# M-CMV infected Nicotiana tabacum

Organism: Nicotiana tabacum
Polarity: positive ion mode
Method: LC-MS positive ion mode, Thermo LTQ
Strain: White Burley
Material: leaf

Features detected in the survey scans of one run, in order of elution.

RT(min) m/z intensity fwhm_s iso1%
6.03 447.6 1.0e4 2 -
6.04 658.6 2.5e4 4 50
6.04 445.6 1.0e4 2 -
6.04 969.9 9.9e3 3 -
6.05 696.6 2.4e4 4 -
6.05 728.9 1.2e4 8 -
6.05 332.2 1.1e4 2 -
6.05 758.3 1.1e4 4 -
6.05 868.3 9.4e3 5 -
6.05 669.7 1.3e4 7 -
6.06 954.2 2.8e4 3 -
6.06 891.7 2.7e4 6 -
6.06 890.8 2.3e4 7 -
6.06 894.9 2.1e4 3 -
6.06 646.3 1.9e4 4 -
6.06 898.2 1.6e4 3 -
6.06 635.0 1.2e4 4 -
6.06 731.0 1.2e4 2 -
6.06 845.8 9.6e3 4 -
6.07 862.6 5.0e4 3 59
6.07 876.8 4.4e4 3 -
6.07 670.6 3.5e4 2 -
6.07 954.9 3.3e4 4 95
6.07 923.9 3.0e4 5 -
6.07 879.8 2.7e4 4 -
6.07 948.8 2.4e4 2 68
6.07 850.0 1.7e4 4 -
6.07 900.8 1.6e4 12 -
6.07 629.3 1.6e4 7 -
6.07 986.6 1.5e4 7 -
6.07 608.8 1.4e4 4 -
6.07 239.2 1.3e4 3 -
6.07 756.7 1.3e4 4 -
6.07 944.8 1.0e4 8 90
6.07 996.7 9.3e3 2 -
6.07 930.6 4.7e4 15 51
6.07 851.9 3.9e4 3 60
6.07 160.5 3.4e4 2 -
6.07 850.8 3.1e4 4 -
6.07 703.7 2.6e4 16 -
